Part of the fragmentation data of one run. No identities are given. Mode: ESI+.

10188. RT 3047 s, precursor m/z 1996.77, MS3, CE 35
strong (>30%): 1941.9253 1963.7854 1971.3789 1992.2627
medium (5-30%): 1927.1184 1955.3569 1956.0813 1959.8967 1982.8108 1986.9563

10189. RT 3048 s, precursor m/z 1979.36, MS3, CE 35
strong (>30%): 1928.7688 1947.0813
medium (5-30%): 1785.7380 1833.8054 1869.2883 1887.5645 1895.4438 1931.4587 1952.3442 1970.2153

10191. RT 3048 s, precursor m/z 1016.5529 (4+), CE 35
strong (>30%): 1952.7444 1962.6028
medium (5-30%): 1883.2999 1886.4254 1961.0724 1973.8075 1982.3121 1989.9113 1991.2726 1997.6901

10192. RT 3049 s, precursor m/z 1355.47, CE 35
strong (>30%): 1032.8856 1042.1173 1057.5533 1119.6416 1133.4762 1161.7346 1215.2708 1290.3784 1337.3008 1337.9436

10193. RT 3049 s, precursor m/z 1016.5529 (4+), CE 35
strong (>30%): 1959.6570
medium (5-30%): 979.9866 1832.8440 1876.3214 1932.0627 1941.2024 1961.4708 1962.9099 1967.5466 1981.7001

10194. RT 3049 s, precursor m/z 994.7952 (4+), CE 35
strong (>30%): 1924.6868 1969.6730 1987.7340 1990.0199 1994.5081
medium (5-30%): 1334.0408 1912.5172 1945.4045 1946.2189 1995.9963

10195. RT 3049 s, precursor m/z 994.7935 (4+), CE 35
strong (>30%): 940.9653 957.7227 974.0577 1460.6835 1974.3933
medium (5-30%): 889.7172 944.5785 1057.6216 1956.1647 1997.8876

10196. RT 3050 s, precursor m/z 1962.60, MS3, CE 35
strong (>30%): 1877.4556 1901.9561 1947.5979
medium (5-30%): 1874.8306 1886.9282 1926.7009 1941.5334 1949.2593 1950.1804 1958.8628

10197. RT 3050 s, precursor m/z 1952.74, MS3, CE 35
strong (>30%): 1888.2075 1914.7820 1921.9924 1929.1985 1931.2397 1936.1384
medium (5-30%): 1886.0925 1939.6421 1946.4656 1947.3938

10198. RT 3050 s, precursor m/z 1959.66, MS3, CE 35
strong (>30%): 1937.5134 1939.7302 1945.8403 1948.9626
medium (5-30%): 1868.9045 1874.0740 1881.5071 1886.5818 1901.6526 1942.4536

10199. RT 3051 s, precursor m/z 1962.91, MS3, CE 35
strong (>30%): 1957.9514
medium (5-30%): 1885.2080 1946.3398 1948.4578 1954.4883
weak (<5%): 1856.9087 1915.2087 1932.6138 1933.5759 1952.3701

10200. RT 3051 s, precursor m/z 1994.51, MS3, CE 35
strong (>30%): 1985.5071 1987.6575
medium (5-30%): 1894.7520 1906.5837 1919.5786 1941.0884 1983.4353 1984.8303 1988.4307 1991.2273

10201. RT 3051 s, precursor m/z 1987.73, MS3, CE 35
strong (>30%): 1913.1406 1974.5549
medium (5-30%): 1875.4436 1883.2805 1890.4731 1901.2258 1921.4194 1959.9890 1964.9031 1984.6199

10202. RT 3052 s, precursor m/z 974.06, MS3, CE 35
strong (>30%): 892.9174 925.4497 944.6409
medium (5-30%): 389.5273 396.2176 725.3358 919.7291 929.1338 945.7468

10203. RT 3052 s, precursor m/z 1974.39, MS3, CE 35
strong (>30%): 1967.3333
medium (5-30%): 1902.5913 1910.9934 1922.8831 1938.8303 1946.8508 1962.1536 1968.4124 1969.0615
weak (<5%): 1939.8257

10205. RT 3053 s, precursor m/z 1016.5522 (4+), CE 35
strong (>30%): 1941.7296 1957.0582 1963.2102
medium (5-30%): 1894.8488 1904.3973 1969.9354 1971.2235 1992.0677 1995.1769 1996.6534

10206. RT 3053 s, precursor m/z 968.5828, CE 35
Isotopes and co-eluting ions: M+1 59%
strong (>30%): 473.3463
medium (5-30%): 496.3253 572.3439 837.4977 950.6061
weak (<5%): 376.2542 478.3994

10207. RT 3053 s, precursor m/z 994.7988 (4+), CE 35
strong (>30%): 1929.1116 1932.9840 1979.7941 1987.8461 1995.7415 1999.3441
medium (5-30%): 1822.7932 1923.8624 1975.8268 1986.0378

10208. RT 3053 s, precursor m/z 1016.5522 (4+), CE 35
strong (>30%): 1991.0626
medium (5-30%): 1981.5582 1993.9637
weak (<5%): 979.6565 1900.3167 1941.1498 1969.0331 1994.7926 1996.8928 1998.4034

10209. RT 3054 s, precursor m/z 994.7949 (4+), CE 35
strong (>30%): 1973.2457
medium (5-30%): 889.7740 913.4714 1783.0480 1918.7648 1944.7058 1974.9324 1978.9728 1987.0726 1994.0968

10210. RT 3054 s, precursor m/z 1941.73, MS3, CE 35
strong (>30%): 1837.9875 1843.1611 1903.6484 1920.3298 1922.0688 1925.9221
medium (5-30%): 1822.2239 1847.2371 1930.3391 1938.9685

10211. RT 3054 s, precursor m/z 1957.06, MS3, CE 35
strong (>30%): 1722.6121 1895.7395 1917.5769 1941.0149 1946.9736 1950.0024
medium (5-30%): 1876.0835 1882.6694 1914.1907 1919.5256

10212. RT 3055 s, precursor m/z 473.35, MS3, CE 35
strong (>30%): 245.0291 342.2589 360.2590 376.2750
medium (5-30%): 195.0674 217.1936 279.1700 386.3396 427.1847 455.3784

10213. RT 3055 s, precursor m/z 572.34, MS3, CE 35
strong (>30%): 376.2404 473.3693
medium (5-30%): 245.0441 441.3950 554.3896
weak (<5%): 197.1745 294.1918 358.1042 459.3529

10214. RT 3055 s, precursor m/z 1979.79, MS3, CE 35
strong (>30%): 1868.4438 1893.7678 1916.2585 1928.2158 1943.1689 1947.5886 1964.9548
medium (5-30%): 1888.8538 1909.7168 1974.4255

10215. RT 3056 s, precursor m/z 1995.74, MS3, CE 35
strong (>30%): 1810.0378 1859.1304 1872.1819 1912.3259 1923.9915 1926.0173 1949.5847 1961.1414 1986.5120
medium (5-30%): 1992.9788

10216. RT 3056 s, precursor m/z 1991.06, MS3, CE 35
strong (>30%): 1915.8479 1943.6536 1956.6533
medium (5-30%): 1826.1445 1873.5271 1933.0222 1940.8276 1953.8723 1973.7126 1977.2922

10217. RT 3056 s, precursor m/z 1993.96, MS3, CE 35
strong (>30%): 1889.4563 1929.1711 1934.0771 1940.9746 1954.1482 1963.7778 1973.5657 1985.7014 1989.1414 1992.0847

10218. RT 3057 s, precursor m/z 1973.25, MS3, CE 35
strong (>30%): 1857.3828 1872.7317 1962.0859 1962.8374 1970.2485
medium (5-30%): 1875.9019 1942.7527 1964.5537 1965.5200 1966.5994

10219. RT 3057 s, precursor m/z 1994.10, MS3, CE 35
strong (>30%): 1940.8806 1952.9331 1961.2402 1980.4451
medium (5-30%): 1845.8926 1916.0967 1945.8628 1949.4929 1977.6133 1982.2639

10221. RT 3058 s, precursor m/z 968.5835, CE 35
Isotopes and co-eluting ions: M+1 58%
strong (>30%): 473.4111
medium (5-30%): 496.3448 572.3225 837.5249 950.5723
weak (<5%): 376.2260 478.3547

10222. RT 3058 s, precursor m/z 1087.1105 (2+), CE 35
strong (>30%): 1822.2191 1909.0027 1950.5549 1967.7921 1976.4081
medium (5-30%): 1901.9684 1970.4330 1973.7018 1987.5648 1992.8158

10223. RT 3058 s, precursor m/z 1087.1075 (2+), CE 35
strong (>30%): 1985.9843 1987.6102
medium (5-30%): 1922.5769 1944.0890 1950.0392 1952.9734 1986.9384 1990.6672 1992.5441 1998.9149

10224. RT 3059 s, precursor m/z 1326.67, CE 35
strong (>30%): 1151.7209
medium (5-30%): 1152.8093 1226.4871
weak (<5%): 744.2659 823.5494 1039.6368 1221.2300 1238.3950 1244.6562 1312.1909

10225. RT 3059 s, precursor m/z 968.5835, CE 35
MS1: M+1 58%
strong (>30%): 473.3204
medium (5-30%): 474.3946 496.2622 572.3473 837.4982
weak (<5%): 360.3169 497.4005 573.3152 838.6145 950.6133

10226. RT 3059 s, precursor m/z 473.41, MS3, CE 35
strong (>30%): 245.0606 342.2670 360.2905 376.3011
medium (5-30%): 195.0475 217.1548 279.2170 386.2968 427.3553 455.3362

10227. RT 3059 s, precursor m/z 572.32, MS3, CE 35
strong (>30%): 376.2667 473.3199
medium (5-30%): 197.0936 217.1495 245.0062 413.2918 441.3844 459.4766 554.4437
weak (<5%): 342.3724

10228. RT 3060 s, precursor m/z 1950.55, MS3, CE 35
strong (>30%): 1926.6877 1928.0815
medium (5-30%): 1867.7869 1873.4971 1900.7820 1902.5256 1911.6492 1931.4116 1944.1567 1948.0911

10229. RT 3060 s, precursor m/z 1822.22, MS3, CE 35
strong (>30%): 1745.4133 1808.5370
medium (5-30%): 846.3054 1072.8787 1748.0389 1785.5497 1788.4652 1810.1615 1818.7239

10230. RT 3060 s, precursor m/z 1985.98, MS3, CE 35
strong (>30%): 1794.0874 1972.2844
medium (5-30%): 1844.7192 1860.4775 1885.6250 1925.1501 1926.0576 1930.0144 1964.7610 1966.2141

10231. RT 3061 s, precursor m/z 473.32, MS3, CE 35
strong (>30%): 245.0118 360.2243 376.2705
medium (5-30%): 217.0728 279.2394 342.1411 386.2762 427.4162 455.4263
weak (<5%): 194.9366

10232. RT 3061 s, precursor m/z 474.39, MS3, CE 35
strong (>30%): 361.4676 377.3989
medium (5-30%): 245.1858 246.1379 280.1672 343.2981 360.6179 376.3572 428.1988 456.1940

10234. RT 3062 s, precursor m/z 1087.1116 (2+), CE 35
strong (>30%): 1917.9841 1949.0500 1954.5717 1980.1716 1985.3141 1989.0499 1994.3446
medium (5-30%): 1924.7699 1942.6688 1963.4884

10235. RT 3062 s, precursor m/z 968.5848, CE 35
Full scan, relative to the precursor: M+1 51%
strong (>30%): 473.3571
medium (5-30%): 496.3970 572.3500 837.5228
weak (<5%): 360.2503 376.3494 478.4084 930.3287 937.1251 950.5665

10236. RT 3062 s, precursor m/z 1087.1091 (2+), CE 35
strong (>30%): 1945.4305 1946.4491 1949.6746 1955.8453 1973.1882
medium (5-30%): 1941.5002 1956.6687 1967.1677 1967.8522 1981.1985

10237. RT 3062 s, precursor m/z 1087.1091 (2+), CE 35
strong (>30%): 1892.9539 1985.8961 1998.1760
medium (5-30%): 1909.5242 1918.1727 1974.6302 1987.4104 1988.7474 1990.8387 1994.5822

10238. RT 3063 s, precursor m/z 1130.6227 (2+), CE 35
strong (>30%): 1935.0232 1978.7458 1987.5206 1991.9539
medium (5-30%): 1911.7819 1923.1204 1928.1189 1944.3134 1962.2644 1996.6467

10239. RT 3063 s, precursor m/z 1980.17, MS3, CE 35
strong (>30%): 1962.1528 1965.6528
medium (5-30%): 1858.9678 1871.7283 1912.6589 1927.7549 1934.4231 1935.2537 1949.8752 1973.4692

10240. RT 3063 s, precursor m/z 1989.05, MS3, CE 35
strong (>30%): 1911.3518 1959.0701
medium (5-30%): 1848.6069 1892.8916 1901.1399 1906.3301 1916.3215 1929.5344 1962.7732 1975.6399

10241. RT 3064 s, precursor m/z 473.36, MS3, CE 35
strong (>30%): 245.0932 360.1993 376.2419
medium (5-30%): 195.1071 217.1357 279.1296 342.2377 455.3471
weak (<5%): 358.2851 427.3994

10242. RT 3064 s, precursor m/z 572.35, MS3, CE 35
strong (>30%): 376.2515 441.3937 473.3574
medium (5-30%): 244.9540 413.6101 554.5009
weak (<5%): 197.1518 217.0666 263.2775 455.3749

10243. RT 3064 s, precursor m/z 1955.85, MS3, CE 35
strong (>30%): 1870.4612 1937.6484
medium (5-30%): 1759.3508 1838.9033 1843.4634 1910.6555 1912.1638 1928.3635 1951.1890 1952.3555

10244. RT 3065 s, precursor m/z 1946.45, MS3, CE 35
strong (>30%): 1837.1211 1935.7012 1946.4519
medium (5-30%): 1258.6389 1776.9150 1883.2249 1889.3530 1901.2437 1905.9065 1932.7747

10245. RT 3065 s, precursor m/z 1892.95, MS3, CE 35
strong (>30%): 1873.4230
medium (5-30%): 1712.3146 1718.6488 1760.5966 1771.5690 1801.3562 1817.0745 1834.2913 1844.6276 1850.5107

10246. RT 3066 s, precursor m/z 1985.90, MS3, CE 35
strong (>30%): 1929.0168 1956.1191 1959.8171 1962.6790 1965.3645 1977.2664
medium (5-30%): 1884.5488 1961.2722 1964.3157 1983.9736

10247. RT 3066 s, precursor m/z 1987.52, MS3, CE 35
strong (>30%): 1931.0413 1946.8945 1975.2820 1976.7715 1982.8826
medium (5-30%): 1923.1697 1927.5483 1947.6479 1956.1738 1966.5947

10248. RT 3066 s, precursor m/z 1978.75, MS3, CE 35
strong (>30%): 1848.3987 1902.2876 1964.2595 1969.7966 1971.2644
medium (5-30%): 1782.4006 1872.2156 1903.4358 1957.8279 1960.2549

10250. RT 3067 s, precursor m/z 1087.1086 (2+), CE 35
strong (>30%): 1952.7488 1962.1903 1978.2045 1999.5909
medium (5-30%): 1846.0677 1906.4176 1951.8419 1966.2639 1985.0577 1996.0511

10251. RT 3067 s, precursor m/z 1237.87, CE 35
strong (>30%): 442.4049 1162.7476 1165.4575 1189.3492 1199.9521 1203.6755
medium (5-30%): 530.3484 663.6672 1033.7396 1074.4651

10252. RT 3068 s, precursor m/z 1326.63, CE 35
strong (>30%): 1152.0389 1152.7207
medium (5-30%): 583.0419 618.6624 897.3146 1136.8896 1277.7635 1281.8950 1287.3606 1307.5923

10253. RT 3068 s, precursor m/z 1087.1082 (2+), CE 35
strong (>30%): 1926.5055 1927.6921 1951.7745 1975.8148 1978.8334 1991.3512
medium (5-30%): 1918.9496 1956.2673 1974.3470 1989.3173

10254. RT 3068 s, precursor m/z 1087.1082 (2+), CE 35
strong (>30%): 1894.8420 1936.1687 1936.8826 1940.4025 1977.3835 1984.4270 1985.6823
medium (5-30%): 1944.2008 1953.5377 1998.5426

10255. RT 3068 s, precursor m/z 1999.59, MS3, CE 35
strong (>30%): 1885.2217 1930.4824 1947.9443 1974.0095 1980.3582 1983.9067 1984.6924 1992.6775
medium (5-30%): 1917.8381 1935.7307

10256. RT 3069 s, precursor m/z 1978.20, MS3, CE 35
strong (>30%): 1873.5054 1971.5642
medium (5-30%): 1858.4390 1936.6819 1940.0857 1950.4583 1960.3972 1969.0349 1972.9741 1973.7795

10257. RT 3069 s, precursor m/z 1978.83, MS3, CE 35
strong (>30%): 1847.7036 1898.2681 1948.0034 1962.2444 1969.7471 1971.4153
medium (5-30%): 1861.6680 1906.9832 1931.4097 1954.5989

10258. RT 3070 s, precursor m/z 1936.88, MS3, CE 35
strong (>30%): 1801.9573 1921.2449
medium (5-30%): 1560.8777 1792.9575 1836.8040 1843.3235 1858.3281 1890.2769 1909.8601 1926.4680

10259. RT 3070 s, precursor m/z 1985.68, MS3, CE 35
strong (>30%): 1961.2092 1967.8591 1973.7512 1975.6599 1977.5557 1980.9358
medium (5-30%): 1773.8774 1875.3943 1919.0627 1952.6863

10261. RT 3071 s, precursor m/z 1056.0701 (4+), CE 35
strong (>30%): 1973.0414 1983.6010 1996.1014 1998.7745
medium (5-30%): 1132.4968 1182.3367 1885.4115 1908.6705 1930.6776 1990.9709

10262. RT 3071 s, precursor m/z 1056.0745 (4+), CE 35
strong (>30%): 1935.6998 1937.4574
medium (5-30%): 1934.0076 1951.9861 1966.1263 1970.3048 1974.5139 1988.4926 1990.4659 1998.2496

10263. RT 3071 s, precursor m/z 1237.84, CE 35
strong (>30%): 360.8892 503.4918 887.7427 970.2911 999.7107 1034.7913 1039.3661 1166.0105
medium (5-30%): 917.6898 1209.7976

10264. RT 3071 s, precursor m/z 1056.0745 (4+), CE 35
strong (>30%): 1908.6903 1926.3131 1971.2751 1972.2081 1980.6556 1996.5173
medium (5-30%): 583.2653 1919.7502 1948.7794 1959.3962

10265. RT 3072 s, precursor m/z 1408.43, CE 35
strong (>30%): 760.9335 768.5433 788.8818 870.6330 988.6390 1214.6251 1253.8408 1279.9734 1295.9955 1348.4915

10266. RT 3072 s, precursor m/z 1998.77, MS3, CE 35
strong (>30%): 1879.7307 1899.0332 1935.1990 1944.9451 1953.9888 1957.4639 1978.0154 1991.0515
medium (5-30%): 1973.2449 1991.8772

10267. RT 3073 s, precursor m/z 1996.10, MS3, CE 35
strong (>30%): 1899.9028 1956.7390 1970.1697 1975.1755 1988.2222 1992.5122
medium (5-30%): 1787.6951 1950.7490 1958.9944 1979.7166

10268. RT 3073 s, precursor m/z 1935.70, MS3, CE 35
strong (>30%): 1648.4285 1797.4917 1846.2344 1924.6101
medium (5-30%): 1767.3652 1864.2031 1879.7898 1890.1726 1906.6748 1917.7227

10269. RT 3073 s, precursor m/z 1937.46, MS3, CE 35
strong (>30%): 1853.4719 1880.3733 1908.0378
medium (5-30%): 1858.9905 1869.8875 1873.5779 1877.3445 1910.0903 1913.9739 1931.3113

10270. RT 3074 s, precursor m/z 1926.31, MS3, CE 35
strong (>30%): 1598.8279 1837.0815 1843.2141 1881.8618 1897.1533 1911.1482 1919.7439
medium (5-30%): 1712.3218 1798.5718 1894.3879

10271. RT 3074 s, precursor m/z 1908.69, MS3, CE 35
strong (>30%): 1868.2627 1870.5623 1871.1824 1886.5251 1889.5852 1894.5142
medium (5-30%): 637.6169 1783.3599 1803.6001 1839.6375

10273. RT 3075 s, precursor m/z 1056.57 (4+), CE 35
strong (>30%): 1967.8015 1997.0276 1999.8705
medium (5-30%): 1925.7892 1946.0544 1947.0074 1962.4237 1969.9103 1977.4203 1989.1407

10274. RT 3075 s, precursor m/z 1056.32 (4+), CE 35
strong (>30%): 1965.7638 1989.2672 1995.7330
medium (5-30%): 1012.1364 1472.7865 1768.7169 1947.3419 1954.2908 1972.3317 1985.8488

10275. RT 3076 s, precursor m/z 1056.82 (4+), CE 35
strong (>30%): 1886.5626 1933.2605 1955.8197 1969.9022 1981.7341 1996.0516
medium (5-30%): 583.2870 1946.6487 1957.4812 1986.2761

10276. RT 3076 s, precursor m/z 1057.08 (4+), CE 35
strong (>30%): 1937.7659 1944.0769
medium (5-30%): 583.4323 809.2197 908.4968 1892.8214 1924.5061 1984.6622 1995.7473 1998.7609

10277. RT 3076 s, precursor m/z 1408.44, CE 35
strong (>30%): 615.4801 755.4873 863.9719 918.3815 983.6434 1166.4901 1395.3896
medium (5-30%): 1048.6425 1294.6080 1359.4000

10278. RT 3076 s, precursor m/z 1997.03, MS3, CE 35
strong (>30%): 1911.9805 1932.9377 1954.1064 1976.3992 1988.6892
medium (5-30%): 1818.0583 1940.4250 1947.9658 1977.5720 1985.0317

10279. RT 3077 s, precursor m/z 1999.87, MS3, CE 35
strong (>30%): 1875.1907 1938.8516 1962.7622 1976.3518 1981.5449
medium (5-30%): 1824.3457 1931.8303 1954.5266 1970.5857 1983.4917

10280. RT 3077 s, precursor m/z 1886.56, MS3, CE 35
strong (>30%): 1772.6871 1836.1758 1851.1693 1862.0631
medium (5-30%): 1560.3104 1758.6661 1783.7594 1834.2697 1839.2134 1860.8888

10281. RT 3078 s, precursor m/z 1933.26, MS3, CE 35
strong (>30%): 1854.2078 1909.4666 1916.4641 1924.8157
medium (5-30%): 1757.0703 1851.9045 1879.8215 1882.6462 1900.2639 1930.2517

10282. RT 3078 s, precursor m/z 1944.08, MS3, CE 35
strong (>30%): 1914.4744 1919.8574 1937.1121
medium (5-30%): 1791.9868 1857.5740 1880.0334 1880.7595 1911.6294 1924.8889 1935.3474

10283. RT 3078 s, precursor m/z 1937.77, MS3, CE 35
strong (>30%): 1811.1511 1850.8228 1866.2178 1887.5066 1895.1077 1899.5530 1902.6897 1918.2004 1924.0422
medium (5-30%): 1848.6118

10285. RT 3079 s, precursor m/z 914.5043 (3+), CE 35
strong (>30%): 1951.5753 1966.2794 1981.6178 1990.0780 1996.4133
medium (5-30%): 1914.1669 1934.5138 1948.1794 1985.7073 1997.3934

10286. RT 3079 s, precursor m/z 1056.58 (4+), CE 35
strong (>30%): 1867.8933 1958.5154 1982.4933 1993.2937
medium (5-30%): 1883.9174 1912.6132 1929.2662 1946.2045 1953.4187 1984.9301

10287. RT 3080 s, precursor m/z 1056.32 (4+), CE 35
strong (>30%): 1003.1185 1985.0475
medium (5-30%): 1503.9894 1887.5276 1971.3451 1977.4286 1978.8083 1988.9099 1997.2797 1999.9895

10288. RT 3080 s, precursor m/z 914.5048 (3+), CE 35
strong (>30%): 653.3522 843.1129 864.8766 1032.6074 1045.1971 1057.5703
medium (5-30%): 970.6771 1058.5760 1134.2235 1988.6212

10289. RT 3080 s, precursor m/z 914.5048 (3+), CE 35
strong (>30%): 1968.1256 1986.3093 1993.1788 1997.4314
medium (5-30%): 1934.8167 1943.3544 1953.0441 1978.9905 1989.6029 1995.4122

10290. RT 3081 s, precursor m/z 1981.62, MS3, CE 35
strong (>30%): 1880.2966 1914.7722 1949.5498 1960.3391
medium (5-30%): 1937.1704 1946.1287 1952.1819 1963.9998 1973.8225 1976.8406

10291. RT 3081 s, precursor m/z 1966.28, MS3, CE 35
strong (>30%): 1931.1782 1938.9426 1952.3391
medium (5-30%): 1822.6196 1879.6401 1902.3943 1911.6599 1933.4348 1954.5693 1960.0115

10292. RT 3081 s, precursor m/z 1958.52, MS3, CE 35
strong (>30%): 1895.3921 1921.3208 1945.0706 1950.5615
medium (5-30%): 1801.9656 1820.6814 1847.4282 1942.3611 1946.3640 1951.9180

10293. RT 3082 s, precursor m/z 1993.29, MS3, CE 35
strong (>30%): 1805.0164 1881.7258 1911.9343 1925.0413 1966.0554 1966.8938 1979.5444 1984.7556
medium (5-30%): 1976.2478 1982.3879

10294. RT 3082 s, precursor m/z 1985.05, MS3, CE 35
strong (>30%): 1868.0693 1958.2161 1970.5154 1980.7012
medium (5-30%): 1823.3638 1835.4768 1941.4192 1946.9907 1973.9226 1981.9958

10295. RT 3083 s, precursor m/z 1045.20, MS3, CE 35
strong (>30%): 1014.6456 1032.6823
medium (5-30%): 475.2426 509.5089 807.5110 840.3665 908.0994 961.6754

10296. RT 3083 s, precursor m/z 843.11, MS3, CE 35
strong (>30%): 453.1510 522.1530 653.3891 752.6398 820.1976 825.3503
medium (5-30%): 635.5275 755.4662 777.5444 786.6137

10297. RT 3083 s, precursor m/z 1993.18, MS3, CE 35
strong (>30%): 1891.9055 1946.2976 1955.0073 1962.2478 1974.6304 1985.1707 1986.7349
medium (5-30%): 1721.7800 1964.4502 1981.8411

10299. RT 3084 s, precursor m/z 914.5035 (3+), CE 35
strong (>30%): 864.8524 1032.6729 1045.1448 1057.5509 1874.1658 1925.5072 1935.3470 1943.8512 1996.0741
medium (5-30%): 653.4155

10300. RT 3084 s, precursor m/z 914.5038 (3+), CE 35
strong (>30%): 653.4210 843.1212 864.8591 970.7346 1032.5653 1045.1846 1057.5763
medium (5-30%): 1134.0576 1978.0829 1987.6781

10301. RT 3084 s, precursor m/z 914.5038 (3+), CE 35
strong (>30%): 1931.0433 1935.1522 1938.6705 1964.9319
medium (5-30%): 1896.6746 1953.4558 1962.3329 1963.8871 1987.8943 1998.4657

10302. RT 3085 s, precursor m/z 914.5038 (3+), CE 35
strong (>30%): 653.3483 843.2500 865.0164 1032.6077 1045.0508 1045.6906 1057.6172 1058.5614 1134.3405
medium (5-30%): 970.7713

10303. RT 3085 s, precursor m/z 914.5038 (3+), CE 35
strong (>30%): 653.3224 843.2187 865.2274 1894.2708 1898.1823
medium (5-30%): 1045.3203 1057.5062 1058.5181 1933.7115 1945.5753

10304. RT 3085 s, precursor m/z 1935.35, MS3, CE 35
strong (>30%): 1879.9873 1885.3303 1927.9888
medium (5-30%): 1812.6050 1815.7568 1841.2380 1845.4531 1910.1560 1919.1628 1931.3237

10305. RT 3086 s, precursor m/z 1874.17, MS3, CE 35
strong (>30%): 806.5328 959.2287 1613.8335 1685.2190 1792.1403 1808.1765 1851.7213 1863.2145 1867.2465 1868.4462

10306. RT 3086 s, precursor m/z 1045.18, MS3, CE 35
strong (>30%): 378.3311 970.4697 1014.6836
medium (5-30%): 427.6179 525.1674 933.6855 1027.5951 1032.8431

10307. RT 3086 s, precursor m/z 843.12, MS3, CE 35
strong (>30%): 453.4161 638.4899 653.4209 734.6456 824.9360 825.5627
medium (5-30%): 566.4417 717.4557 785.0104 828.9736

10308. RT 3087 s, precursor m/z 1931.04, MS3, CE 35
strong (>30%): 1858.6228 1872.7395 1891.4036 1899.6912 1908.8374 1914.6746 1918.6467 1921.4846
medium (5-30%): 1790.2295 1895.7292

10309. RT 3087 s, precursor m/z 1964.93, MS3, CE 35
strong (>30%): 1904.2349 1911.3860
medium (5-30%): 1842.0786 1952.1233 1952.8364 1960.7017 1961.5276
weak (<5%): 1881.4370 1912.6328 1944.0442

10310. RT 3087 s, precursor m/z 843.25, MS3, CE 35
strong (>30%): 635.4690 636.4731 653.4197 752.3081 826.1205
medium (5-30%): 637.7915 638.5330 791.5607 820.2529 825.3235

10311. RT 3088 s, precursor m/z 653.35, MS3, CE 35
strong (>30%): 635.4311 636.3961
medium (5-30%): 453.2866 521.7730 522.4573 618.4666
weak (<5%): 226.3384 408.3508 607.3626 625.4664

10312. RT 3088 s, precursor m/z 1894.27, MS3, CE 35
strong (>30%): 1809.5826 1822.8014 1855.5718 1874.7659 1878.9982 1883.7952
medium (5-30%): 1730.0011 1785.0369 1886.6522 1890.9695

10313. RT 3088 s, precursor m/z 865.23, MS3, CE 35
strong (>30%): 453.8443 635.5400 653.3188 843.2440
medium (5-30%): 465.6501

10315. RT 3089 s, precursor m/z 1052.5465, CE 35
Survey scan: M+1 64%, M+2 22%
strong (>30%): 735.4056 887.5165
medium (5-30%): 491.3424 562.4102 570.2817 788.4720 806.4855
weak (<5%): 326.1554 471.2043 1034.4521

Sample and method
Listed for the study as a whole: food metagenome, blank sample
Instrument: LTQ-FT (Thermo Fisher Scientific)
This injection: food: Cheeses (processed); organism: food metagenome
Dataset: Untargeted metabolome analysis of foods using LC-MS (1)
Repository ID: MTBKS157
